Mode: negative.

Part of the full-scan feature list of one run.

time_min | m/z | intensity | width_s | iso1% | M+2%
2.50 | 309.118 | 1.0e2 | 2 | - | -
2.56 | 164.070 | 1.0e2 | 3 | - | -
2.58 | 406.015 | 2.5e3 | 2 | - | -
2.58 | 407.032 | 5.6e2 | 3 | - | -
2.58 | 463.046 | 1.9e2 | 3 | - | -
2.58 | 479.041 | 1.7e2 | 4 | 19 | -
2.58 | 424.024 | 6.4e1 | 3 | - | -
2.58 | 358.025 | 4.4e1 | 6 | - | -
2.59 | 408.025 | 5.6e2 | 4 | - | -
2.59 | 422.024 | 3.8e2 | 4 | - | -
2.59 | 477.024 | 1.2e2 | 4 | - | -
2.59 | 504.946 | 7.3e1 | 3 | - | -
2.66 | 315.072 | 1.0e2 | 3 | - | -
2.68 | 374.057 | 3.6e2 | 3 | - | -
2.77 | 138.055 | 6.3e1 | 3 | - | -
2.77 | 137.009 | 4.7e1 | 32 | - | -
2.83 | 572.083 | 7.3e1 | 3 | - | -
2.86 | 577.004 | 6.3e1 | 3 | - | -
2.87 | 478.080 | 1.8e3 | 3 | 23 | 19
2.97 | 727.189 | 2.4e2 | 3 | - | -
2.98 | 386.058 | 1.8e2 | 3 | - | -
3.14 | 508.095 | 3.3e2 | 3 | 19 | 18
3.15 | 700.185 | 1.1e2 | 3 | - | -
3.16 | 323.127 | 1.2e3 | 3 | - | -
3.16 | 325.138 | 5.7e1 | 2 | - | -
3.17 | 422.054 | 5.0e1 | 4 | - | -
3.21 | 286.065 | 1.1e2 | 3 | - | -
3.21 | 153.018 | 4.1e1 | 4 | - | -
3.31 | 551.175 | 1.9e2 | 2 | - | -
3.37 | 591.020 | 3.0e2 | 2 | - | -
3.37 | 593.024 | 6.8e1 | 3 | - | -
3.38 | 985.216 | 3.7e2 | 3 | - | -
3.38 | 1040.126 | 5.8e1 | 2 | - | -
3.38 | 492.622 | 5.7e1 | 2 | - | -
3.39 | 493.089 | 3.3e3 | 2 | - | -
3.39 | 494.096 | 2.9e3 | 3 | - | -
3.39 | 428.103 | 4.0e2 | 3 | - | -
3.39 | 572.058 | 2.8e2 | 3 | 19 | -
3.39 | 993.077 | 2.5e2 | 2 | 32 | -
3.39 | 860.204 | 1.7e2 | 2 | 40 | -
3.39 | 1486.184 | 7.2e1 | 2 | - | -
3.40 | 940.163 | 7.6e2 | 3 | 39 | -
3.40 | 450.049 | 3.9e2 | 2 | - | -
3.40 | 527.006 | 2.1e2 | 3 | - | -
3.40 | 817.157 | 1.4e2 | 2 | - | -
3.40 | 1443.133 | 8.7e1 | 2 | - | -
3.40 | 964.127 | 8.5e1 | 2 | - | -
3.40 | 943.154 | 8.3e1 | 2 | - | -
3.40 | 1024.177 | 6.3e1 | 4 | 80 | -
3.40 | 446.419 | 4.0e1 | 3 | - | -
3.41 | 449.034 | 2.0e3 | 2 | - | -
3.41 | 447.685 | 5.6e2 | 2 | - | -
3.41 | 815.153 | 5.5e2 | 3 | - | -
3.41 | 895.111 | 4.0e2 | 3 | 39 | 33
3.41 | 948.024 | 3.2e2 | 3 | 37 | 30
3.41 | 479.044 | 2.8e2 | 4 | - | -
3.41 | 447.551 | 2.3e2 | 2 | - | -
3.41 | 388.072 | 1.7e2 | 3 | - | -
3.41 | 463.049 | 1.3e2 | 3 | - | -
3.41 | 933.073 | 7.5e1 | 3 | - | -
3.41 | 248.846 | 7.4e1 | 4 | - | -
3.41 | 481.047 | 5.9e1 | 3 | - | -
3.41 | 813.142 | 4.3e1 | 3 | - | -
3.42 | 545.972 | 1.6e2 | 5 | - | -
3.42 | 917.102 | 1.2e2 | 4 | - | -
3.42 | 919.068 | 1.2e2 | 4 | - | -
3.42 | 865.164 | 3.0e2 | 2 | 39 | -
3.42 | 918.080 | 1.1e2 | 3 | - | -
3.42 | 445.041 | 5.4e1 | 6 | - | -
3.43 | 417.095 | 1.6e3 | 3 | - | -
3.43 | 418.107 | 3.8e2 | 3 | - | -
3.43 | 451.050 | 2.5e2 | 5 | - | -
3.43 | 537.195 | 7.2e1 | 2 | - | -
3.43 | 471.026 | 6.6e1 | 3 | - | -
3.43 | 517.022 | 5.7e1 | 4 | - | -
3.44 | 223.059 | 4.0e2 | 2 | 13 | -
3.44 | 385.115 | 1.2e2 | 3 | - | -
3.44 | 470.015 | 8.1e1 | 2 | - | -
3.52 | 388.072 | 3.6e2 | 3 | - | -
3.53 | 429.147 | 4.9e1 | 5 | - | -
3.53 | 247.066 | 4.7e1 | 2 | - | -
3.54 | 446.115 | 1.2e2 | 3 | - | -
3.56 | 755.198 | 1.3e2 | 3 | - | -
3.57 | 455.095 | 4.4e1 | 7 | - | -
3.59 | 137.009 | 5.3e1 | 35 | - | -
3.69 | 521.203 | 7.1e1 | 3 | - | -
3.69 | 247.061 | 4.9e1 | 3 | - | -
3.70 | 508.098 | 2.1e2 | 6 | 17 | 17
3.73 | 447.047 | 6.0e1 | 5 | - | -
3.74 | 771.194 | 3.2e2 | 3 | - | -
3.74 | 838.135 | 2.0e2 | 3 | 81 | -
3.75 | 739.201 | 4.2e3 | 3 | 33 | 9
3.75 | 837.173 | 1.1e2 | 3 | - | -
3.75 | 792.127 | 8.2e1 | 3 | - | -
3.75 | 223.061 | 7.7e1 | 3 | - | -
3.75 | 775.180 | 4.9e1 | 3 | - | -
3.76 | 444.000 | 3.9e1 | 3 | - | -
3.81 | 450.057 | 7.0e1 | 4 | - | -
3.81 | 811.302 | 6.5e1 | 5 | - | -
3.82 | 551.176 | 1.9e2 | 6 | - | -
3.83 | 530.033 | 3.9e2 | 5 | - | -
3.83 | 190.025 | 3.1e2 | 4 | - | -
3.84 | 386.111 | 1.5e3 | 3 | - | -
3.84 | 205.044 | 1.2e3 | 3 | - | -
3.84 | 223.056 | 1.1e3 | 3 | - | -
3.84 | 824.143 | 6.9e2 | 3 | 42 | 14
3.84 | 247.059 | 5.1e2 | 4 | 17 | -
3.84 | 1210.266 | 3.8e2 | 3 | 97 | 41
3.84 | 387.120 | 3.5e2 | 4 | - | -
3.84 | 206.054 | 2.2e2 | 4 | - | -
3.84 | 265.071 | 2.0e2 | 3 | - | -
3.84 | 325.092 | 1.7e2 | 4 | 21 | -
3.84 | 164.047 | 1.7e2 | 4 | 12 | -
3.84 | 224.065 | 1.5e2 | 3 | - | -
3.84 | 872.155 | 1.3e2 | 3 | - | -
3.84 | 795.192 | 9.4e1 | 4 | - | -
3.84 | 295.081 | 7.9e1 | 4 | - | -
3.84 | 1596.385 | 7.8e1 | 2 | 83 | -
3.84 | 607.161 | 6.9e1 | 3 | - | -
3.84 | 427.098 | 6.7e1 | 3 | - | -
3.84 | 770.222 | 6.6e1 | 3 | - | -
3.84 | 221.081 | 6.4e1 | 3 | - | -
3.84 | 483.085 | 6.1e1 | 2 | - | -
3.84 | 861.137 | 4.9e1 | 3 | - | -
3.84 | 841.197 | 4.4e1 | 3 | - | -
3.84 | 793.217 | 4.1e1 | 3 | - | -
3.85 | 531.040 | 2.2e2 | 5 | - | -
3.85 | 771.223 | 2.1e2 | 3 | - | -
3.85 | 873.157 | 1.3e2 | 3 | 39 | 43
3.85 | 501.082 | 9.3e1 | 4 | - | -
3.85 | 388.117 | 5.5e1 | 5 | - | -
3.85 | 526.042 | 5.1e1 | 5 | - | -
3.85 | 367.108 | 4.8e1 | 3 | - | -
3.85 | 485.046 | 4.7e1 | 4 | - | -
3.86 | 552.177 | 6.4e1 | 4 | - | -
3.86 | 533.041 | 5.9e1 | 2 | - | -
3.86 | 528.042 | 4.9e1 | 4 | - | -
3.87 | 593.150 | 1.7e2 | 3 | - | -
3.87 | 581.182 | 4.1e1 | 4 | - | -
3.88 | 468.152 | 1.2e2 | 4 | - | -
3.88 | 431.190 | 1.2e2 | 3 | - | -
3.89 | 233.069 | 9.8e1 | 4 | - | -
3.90 | 755.201 | 2.9e2 | 3 | 31 | 11
3.90 | 232.073 | 1.8e2 | 3 | - | -
3.91 | 549.084 | 8.1e1 | 6 | - | -
3.92 | 478.056 | 1.5e3 | 3 | - | -
3.92 | 479.059 | 1.1e3 | 3 | 18 | 36
3.92 | 575.978 | 1.9e2 | 3 | - | -
3.92 | 861.168 | 8.7e1 | 3 | - | -
3.93 | 509.051 | 3.2e2 | 4 | - | -
3.93 | 493.059 | 2.1e2 | 4 | - | -
3.93 | 873.158 | 2.0e2 | 4 | 40 | -
3.93 | 511.058 | 5.9e1 | 3 | - | -
3.94 | 522.130 | 8.1e1 | 4 | - | -
3.95 | 506.117 | 3.2e2 | 4 | - | -
3.96 | 389.123 | 8.7e1 | 3 | - | -
3.96 | 551.173 | 6.2e1 | 7 | - | -
3.97 | 577.149 | 1.4e2 | 4 | - | -
3.97 | 785.209 | 6.2e1 | 3 | - | -
3.97 | 455.083 | 5.2e1 | 3 | - | -
3.97 | 474.000 | 4.6e1 | 4 | - | -
3.98 | 755.196 | 3.4e3 | 3 | 36 | 10
3.98 | 385.104 | 1.8e3 | 2 | - | -
3.98 | 205.048 | 5.0e2 | 4 | - | -
3.98 | 386.115 | 4.6e2 | 4 | - | -
3.98 | 223.059 | 4.0e2 | 3 | - | -
3.98 | 247.061 | 2.0e2 | 3 | - | -
3.98 | 484.029 | 2.0e2 | 3 | - | -
3.98 | 824.148 | 1.9e2 | 2 | 72 | -
3.98 | 190.027 | 9.4e1 | 3 | - | -
3.98 | 164.047 | 6.7e1 | 3 | - | -
3.98 | 265.073 | 6.3e1 | 4 | - | -
3.98 | 873.140 | 6.3e1 | 3 | - | -
3.98 | 325.094 | 5.1e1 | 3 | - | -
3.98 | 439.040 | 4.5e1 | 2 | - | -
3.99 | 808.115 | 8.9e1 | 3 | - | -
4.00 | 681.236 | 1.6e2 | 4 | - | -
4.01 | 667.189 | 7.9e1 | 2 | - | -
4.02 | 421.165 | 4.9e1 | 3 | - | -
4.03 | 431.188 | 4.8e2 | 3 | - | -
4.03 | 433.203 | 6.2e1 | 3 | - | -
4.03 | 153.092 | 5.4e1 | 2 | - | -
4.03 | 432.199 | 1.1e2 | 4 | - | -
4.03 | 193.052 | 5.0e1 | 3 | - | -
4.04 | 369.080 | 5.3e2 | 2 | 20 | -
4.05 | 975.370 | 4.3e1 | 4 | - | -
4.07 | 785.212 | 8.0e1 | 4 | 44 | -
4.09 | 519.177 | 4.3e1 | 4 | - | -
4.10 | 474.111 | 5.9e1 | 3 | - | -
4.13 | 551.176 | 5.4e1 | 8 | - | -
4.14 | 267.087 | 6.0e1 | 3 | - | -
4.14 | 567.137 | 4.1e1 | 3 | - | -
4.15 | 648.162 | 2.6e2 | 4 | 70 | -
4.16 | 1341.338 | 2.3e2 | 4 | 64 | 26
4.16 | 826.243 | 4.9e1 | 5 | - | -
4.16 | 657.166 | 4.1e1 | 5 | 32 | -
4.17 | 369.081 | 2.8e2 | 4 | 15 | -
4.17 | 352.107 | 8.3e1 | 4 | - | -
4.18 | 460.131 | 2.1e2 | 3 | - | -
4.19 | 130.086 | 6.9e1 | 3 | - | -
4.19 | 172.095 | 5.6e1 | 3 | - | -
4.20 | 513.206 | 1.7e2 | 3 | - | -
4.26 | 593.146 | 1.4e3 | 4 | 30 | -
4.26 | 693.073 | 5.5e1 | 4 | - | -
4.27 | 322.093 | 1.9e2 | 2 | 17 | -
4.27 | 692.077 | 6.6e1 | 4 | - | -
4.28 | 402.089 | 5.1e1 | 2 | - | -
4.28 | 915.284 | 3.9e1 | 4 | - | -
4.29 | 235.117 | 1.1e2 | 3 | - | -
4.29 | 101.025 | 4.2e1 | 4 | - | -
4.30 | 335.049 | 4.1e1 | 4 | - | -
4.35 | 513.207 | 4.6e1 | 3 | - | -
4.35 | 591.172 | 5.3e1 | 4 | - | -
4.36 | 739.201 | 9.1e1 | 5 | - | -
4.37 | 753.223 | 2.8e2 | 3 | 38 | 17
4.38 | 475.176 | 7.7e1 | 4 | - | -
4.39 | 385.194 | 5.3e1 | 3 | - | -
4.40 | 480.097 | 4.2e1 | 4 | - | -
4.44 | 329.142 | 5.1e1 | 5 | - | -
4.47 | 797.323 | 1.1e2 | 3 | 42 | -
4.49 | 137.008 | 4.5e1 | 36 | - | -
4.51 | 578.977 | 9.6e1 | 3 | - | -
4.52 | 477.049 | 3.0e3 | 2 | - | -
4.52 | 480.051 | 2.8e3 | 2 | - | -
4.52 | 478.062 | 8.1e2 | 4 | - | -
4.52 | 446.042 | 7.9e2 | 4 | - | -
4.52 | 479.060 | 5.6e2 | 4 | - | -
4.52 | 482.060 | 5.0e2 | 4 | 20 | -
4.52 | 449.061 | 1.4e2 | 4 | - | -
4.52 | 575.980 | 1.3e2 | 4 | - | -
4.52 | 385.151 | 4.7e1 | 3 | - | -
4.52 | 358.029 | 4.6e1 | 5 | - | -
4.52 | 955.133 | 4.5e1 | 3 | - | -
4.52 | 447.049 | 5.7e2 | 4 | - | -
4.52 | 448.064 | 4.9e2 | 5 | - | -
4.53 | 464.073 | 1.9e2 | 4 | 22 | -
4.53 | 543.060 | 6.4e1 | 4 | - | -
4.55 | 739.204 | 9.7e1 | 4 | - | -
4.56 | 431.190 | 5.1e2 | 3 | 25 | -
4.56 | 510.045 | 5.3e1 | 5 | - | -
4.57 | 510.057 | 5.1e1 | 5 | - | -
4.58 | 753.221 | 8.4e1 | 6 | - | -
4.61 | 577.143 | 4.3e3 | 3 | - | -
4.61 | 578.156 | 1.4e3 | 4 | 27 | 6
4.61 | 677.076 | 2.1e2 | 4 | 30 | 25
4.61 | 1155.326 | 9.7e1 | 3 | - | -
4.61 | 1156.314 | 4.8e1 | 2 | - | -
4.62 | 630.067 | 4.6e1 | 4 | - | -
4.66 | 565.188 | 2.2e2 | 4 | 30 | -
4.67 | 385.118 | 5.5e1 | 4 | - | -
4.68 | 329.140 | 1.4e2 | 4 | 24 | -
4.69 | 521.201 | 1.8e2 | 3 | 28 | -
4.69 | 359.153 | 7.8e1 | 4 | - | -
4.71 | 781.294 | 5.3e1 | 5 | - | -
4.77 | 717.269 | 5.5e1 | 8 | - | -
4.79 | 353.106 | 4.6e1 | 4 | - | -
4.80 | 562.062 | 8.6e1 | 4 | - | -
4.80 | 463.147 | 7.7e1 | 4 | - | -
4.81 | 389.126 | 8.6e1 | 6 | - | -
4.82 | 753.222 | 5.4e1 | 5 | - | -
4.85 | 511.105 | 9.2e1 | 4 | - | -
4.88 | 510.191 | 8.5e1 | 4 | - | -
4.88 | 484.995 | 7.3e1 | 4 | - | -
4.89 | 1075.153 | 6.8e1 | 3 | - | -
4.90 | 732.057 | 1.8e3 | 4 | 64 | 20
4.90 | 339.071 | 8.3e2 | 4 | 17 | -
4.90 | 703.108 | 4.7e2 | 5 | 30 | -
4.90 | 649.174 | 1.1e2 | 5 | 31 | -
4.90 | 1073.140 | 1.0e2 | 4 | 54 | -
4.90 | 163.038 | 7.6e1 | 5 | - | -
4.90 | 421.995 | 6.4e1 | 8 | - | -
4.90 | 807.299 | 5.6e1 | 3 | - | -
4.90 | 223.041 | 2.2e3 | 3 | - | -
4.90 | 164.042 | 7.8e2 | 3 | - | -
4.90 | 224.063 | 7.2e2 | 5 | - | -
4.90 | 208.035 | 3.6e2 | 4 | - | -
4.90 | 438.994 | 3.6e2 | 5 | 30 | 15
4.90 | 179.069 | 3.5e2 | 4 | - | -
4.90 | 731.056 | 2.8e2 | 8 | - | -
4.90 | 701.124 | 2.3e2 | 4 | 49 | -
4.90 | 149.024 | 1.8e2 | 5 | - | -
4.90 | 222.053 | 1.7e2 | 5 | - | -
4.90 | 225.062 | 1.5e2 | 5 | 12 | -
4.90 | 223.417 | 1.4e2 | 3 | - | -
4.90 | 704.105 | 1.4e2 | 5 | - | -
4.90 | 165.052 | 1.2e2 | 4 | - | -
4.90 | 737.066 | 9.3e1 | 4 | - | -
4.90 | 428.109 | 8.9e1 | 8 | - | -
4.90 | 309.100 | 8.0e1 | 3 | - | -
4.90 | 1070.130 | 7.3e1 | 3 | 98 | 57
4.90 | 711.138 | 7.1e1 | 4 | - | -
4.90 | 147.045 | 6.6e1 | 4 | - | -
4.90 | 729.060 | 5.0e1 | 4 | - | -
4.90 | 223.510 | 3.9e1 | 2 | - | -
4.91 | 677.129 | 1.9e3 | 5 | 33 | -
4.91 | 427.099 | 3.7e2 | 8 | - | -
4.91 | 401.123 | 1.4e2 | 5 | - | -
4.91 | 717.082 | 1.2e2 | 3 | - | -
4.91 | 702.113 | 1.1e2 | 4 | - | -
4.91 | 561.125 | 9.3e1 | 5 | 44 | -
4.91 | 728.071 | 8.5e1 | 4 | - | -
4.91 | 395.009 | 6.4e1 | 5 | - | -
4.91 | 338.065 | 5.8e1 | 5 | - | -
4.91 | 665.135 | 5.6e1 | 3 | - | -
4.91 | 178.062 | 5.6e1 | 5 | - | -
4.91 | 207.031 | 4.0e1 | 4 | - | -
4.92 | 483.992 | 2.5e2 | 6 | - | -
4.92 | 517.134 | 1.6e2 | 7 | 28 | -
4.92 | 445.114 | 8.7e1 | 4 | - | -
4.93 | 456.002 | 1.0e2 | 6 | - | -
4.95 | 467.165 | 4.9e1 | 5 | - | -
4.96 | 351.154 | 4.8e1 | 4 | - | -
4.98 | 164.044 | 5.5e2 | 5 | - | -
4.98 | 115.002 | 2.9e2 | 4 | 8 | -
4.98 | 734.062 | 1.4e2 | 5 | - | -
4.98 | 533.164 | 6.6e1 | 4 | - | -
4.98 | 1126.061 | 4.4e1 | 4 | - | -
4.99 | 133.012 | 6.4e2 | 4 | - | -
4.99 | 561.124 | 5.3e1 | 5 | - | -
5.07 | 357.136 | 1.2e2 | 4 | - | -
5.07 | 519.183 | 5.7e1 | 5 | 37 | -
5.07 | 137.010 | 4.8e1 | 30 | - | -
5.10 | 207.030 | 7.3e1 | 6 | - | -
5.10 | 119.049 | 4.7e1 | 4 | - | -
5.13 | 469.209 | 8.4e1 | 3 | - | -
5.26 | 501.157 | 6.1e1 | 5 | - | -
5.27 | 500.153 | 3.9e1 | 4 | - | -
5.28 | 790.225 | 6.2e1 | 6 | - | -
5.29 | 462.080 | 2.6e3 | 3 | - | -
5.29 | 478.083 | 9.2e2 | 5 | 22 | 19
5.29 | 463.093 | 6.2e2 | 4 | - | -
5.29 | 464.087 | 5.2e2 | 4 | 18 | 11
5.29 | 561.013 | 6.7e1 | 4 | - | -
5.31 | 623.166 | 7.9e1 | 3 | - | -
5.35 | 837.316 | 9.0e1 | 3 | 49 | -
5.35 | 821.324 | 7.8e1 | 5 | 52 | -
5.41 | 500.153 | 6.1e1 | 5 | 37 | -
5.41 | 137.010 | 5.3e1 | 10 | - | -
5.43 | 591.167 | 1.3e3 | 5 | 31 | 7
5.43 | 419.093 | 3.9e1 | 4 | - | -
5.44 | 691.096 | 5.6e1 | 5 | - | -
5.53 | 116.928 | 5.8e1 | 67 | - | -
5.67 | 225.112 | 4.1e1 | 4 | - | -
5.68 | 137.009 | 4.6e1 | 69 | - | -
5.71 | 508.096 | 1.8e2 | 6 | - | -
5.71 | 492.100 | 1.2e2 | 7 | - | -
5.73 | 492.106 | 1.1e2 | 4 | - | -
5.73 | 775.314 | 6.3e1 | 6 | 50 | -
5.75 | 591.166 | 1.5e3 | 6 | 31 | 9
5.75 | 223.063 | 8.0e1 | 5 | - | -
5.75 | 691.100 | 6.4e1 | 4 | 40 | -
5.77 | 736.099 | 1.1e2 | 4 | - | -
5.77 | 367.104 | 7.0e1 | 5 | - | -
5.79 | 736.092 | 9.0e1 | 2 | - | -
5.94 | 519.320 | 8.5e1 | 5 | 27 | -
5.94 | 519.313 | 7.2e1 | 6 | - | -
5.98 | 998.290 | 7.5e1 | 4 | - | -
5.99 | 953.222 | 3.0e2 | 5 | 43 | -
5.99 | 1006.136 | 2.4e2 | 6 | 55 | -
5.99 | 975.208 | 1.1e2 | 6 | 42 | 73
5.99 | 578.030 | 4.8e1 | 3 | - | -
6.00 | 478.098 | 2.8e3 | 6 | - | -
6.00 | 477.094 | 2.8e3 | 7 | - | -
6.00 | 492.098 | 1.5e3 | 9 | - | -
6.00 | 556.064 | 1.5e2 | 6 | 28 | -
6.00 | 998.278 | 1.0e2 | 4 | - | -
6.00 | 1009.145 | 8.9e1 | 6 | 55 | -
6.00 | 476.621 | 8.8e1 | 4 | - | -
6.00 | 476.759 | 8.7e1 | 2 | - | -
6.00 | 969.218 | 6.0e1 | 6 | - | -
6.00 | 546.072 | 5.6e1 | 6 | - | -
6.00 | 873.270 | 5.3e1 | 5 | - | -
6.00 | 1484.266 | 5.0e1 | 3 | - | -
6.00 | 428.104 | 4.8e1 | 4 | - | -
6.00 | 532.027 | 4.5e1 | 7 | - | -
6.00 | 956.209 | 4.4e1 | 3 | - | -
6.00 | 480.103 | 1.9e2 | 7 | 20 | -
6.00 | 529.022 | 6.0e1 | 7 | - | -
6.00 | 1486.262 | 4.1e1 | 4 | - | -
6.01 | 575.025 | 3.5e2 | 7 | 35 | 21
6.01 | 547.033 | 8.8e1 | 8 | - | -
6.02 | 479.113 | 3.6e2 | 7 | - | -
6.02 | 495.109 | 6.1e1 | 6 | - | -
6.02 | 518.077 | 4.5e1 | 8 | - | -
6.03 | 991.190 | 5.0e1 | 6 | - | -
6.05 | 494.103 | 2.6e2 | 9 | 19 | -
6.06 | 493.106 | 3.0e2 | 9 | - | -
6.06 | 591.171 | 1.8e2 | 18 | 33 | -
6.07 | 592.170 | 5.2e1 | 9 | - | -
6.07 | 591.016 | 4.8e1 | 4 | - | -
6.10 | 137.007 | 4.1e1 | 3 | - | -
6.27 | 592.170 | 4.4e1 | 6 | - | -
6.28 | 519.319 | 6.8e1 | 6 | - | -
6.73 | 116.928 | 8.4e1 | 72 | - | -
6.79 | 444.136 | 6.5e1 | 11 | - | -
7.82 | 137.009 | 4.6e1 | 123 | - | -
8.01 | 563.103 | 4.2e1 | 5 | - | -
8.02 | 562.095 | 4.5e1 | 5 | - | -
8.99 | 530.087 | 2.6e2 | 11 | 27 | -
9.24 | 137.010 | 4.1e1 | 37 | - | -
